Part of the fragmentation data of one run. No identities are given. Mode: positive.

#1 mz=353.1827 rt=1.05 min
72.0811	3
77.0987	2
84.0811	4
118.0865	8
120.0811	7
253.1300	5
353.1825	100

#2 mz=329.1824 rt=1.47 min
70.0655	11
74.0604	6
74.0968	4
84.0810	4
86.0964	4
114.0560	4
121.9256	5
129.1028	8
140.9158	4
171.1133	6
229.1550	11
264.8732	6
287.1415	5
329.1824	100

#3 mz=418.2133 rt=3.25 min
111.0444	4
120.0812	5
180.1026	5
201.1128	6
294.1366	100
295.1407	20
418.2135	16

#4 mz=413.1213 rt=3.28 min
70.0655	2
86.0967	3
91.8893	4
92.9561	2
95.0453	2
126.0918	2
180.1027	3
288.1214	4
289.1198	2
291.7817	2
318.9734	2
341.9067	2
344.0131	2
413.1212	100

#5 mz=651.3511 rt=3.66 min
91.8900	17
127.8932	7
169.2031	7
180.1024	16
191.1184	6
202.0844	15
314.1664	7
327.1675	12
329.1842	18
345.1580	100
346.1616	22
363.1607	6
416.0713	6
637.9354	6

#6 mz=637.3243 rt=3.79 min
89.0599	6
180.1023	100
181.1058	9
303.1710	19
304.1736	4
345.1451	7
347.1609	29
348.1642	4

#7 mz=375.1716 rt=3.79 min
148.0736	21
202.0845	100
203.0878	14
250.1453	4
327.1682	23
328.1718	5
375.1708	6

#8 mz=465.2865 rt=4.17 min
130.0657	24
166.0866	46
167.0897	5
180.1022	22
291.1707	26
292.1743	6
295.1445	100
296.1479	24
303.1707	15
304.1733	4

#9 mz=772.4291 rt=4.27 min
124.0760	14
180.1023	100
181.1057	9
301.1551	5
303.1706	34
304.1743	7
357.1812	56
358.1868	17
482.2654	11

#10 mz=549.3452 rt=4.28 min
134.0967	14
180.1023	100
181.1057	17
257.1650	33
258.1683	8

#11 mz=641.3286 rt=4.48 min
180.1023	28
212.0664	30
224.0661	100
225.0697	11
305.1863	5
315.1682	18
337.1502	51
338.1541	11
349.1504	8

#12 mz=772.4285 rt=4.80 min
180.1025	19
301.1550	100
302.1587	20
359.1968	10
480.2520	13
481.2537	4
484.2812	5

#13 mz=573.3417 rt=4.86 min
146.0580	16
148.0736	23
202.0846	100
203.0880	12
281.1623	4
315.1683	52
316.1723	10
327.1683	23
328.1716	5

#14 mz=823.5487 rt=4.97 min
91.8882	7
91.8905	14
119.0861	8
190.7986	7
260.2614	7
379.2666	6
419.4167	6
420.7939	7
431.2565	100
432.2583	25
435.2489	9
449.2582	10
623.1483	7
761.7063	9

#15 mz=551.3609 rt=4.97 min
124.0760	5
136.1125	50
137.1158	4
180.1023	100
181.1056	10
259.1808	36
260.1843	6
305.1863	5

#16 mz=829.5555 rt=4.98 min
91.8884	5
383.3315	8
415.2809	7
437.1949	31
437.2641	100
438.1960	12
438.2669	28

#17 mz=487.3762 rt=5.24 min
80.9482	9
90.9768	12
91.8896	11
133.1016	6
158.9646	10
171.8401	5
201.1638	5
216.9233	5
226.9513	11
232.0180	6
302.3470	5
440.3594	6
449.3947	7
487.3758	100

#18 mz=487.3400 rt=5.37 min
68.0822	5
80.9481	7
90.9767	15
91.8901	8
95.8571	5
141.1854	6
158.9642	11
167.9536	5
221.8689	5
224.9317	6
226.9518	14
337.2718	19
361.2340	6
487.3400	100

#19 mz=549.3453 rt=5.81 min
180.1024	14
257.1651	100
258.1688	15

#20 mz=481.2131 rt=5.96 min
165.0913	34
166.0947	7
345.2379	100
346.2411	21

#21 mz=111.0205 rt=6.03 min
58.0657	5
69.0451	5
70.0655	12
87.0042	58
88.0044	100
89.0021	40
96.0094	7
97.0097	52
98.0074	16

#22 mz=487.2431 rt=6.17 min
75.0938	7
80.9482	15
80.9516	7
90.9767	17
116.1586	7
128.8641	7
159.1663	7
162.0858	7
196.0345	7
216.9235	14
226.9518	11
241.9033	7
419.2539	100
420.2574	30

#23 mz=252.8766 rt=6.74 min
87.0441	12
184.8895	100
185.8898	16

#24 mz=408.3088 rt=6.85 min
81.0188	100
89.0599	8
94.0265	30
136.0738	7
150.0892	9
164.1050	15
178.1205	12
192.1364	9
195.1239	10
206.1521	10
221.1753	20
250.1781	61
251.1813	8
266.1729	16

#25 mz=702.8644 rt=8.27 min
90.9768	61
158.9643	59
226.9520	100
294.9396	4
362.9266	17
430.9144	6
534.9447	4
683.9326	4

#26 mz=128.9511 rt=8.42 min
77.9990	10
86.0066	7
87.0042	100
96.0094	10
111.9686	4
113.9640	60

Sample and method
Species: Homo sapiens
Acquired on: Q Exactive
Preparation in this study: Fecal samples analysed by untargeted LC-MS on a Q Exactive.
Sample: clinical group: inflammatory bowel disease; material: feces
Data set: IBD Stool Samples Metabolomics
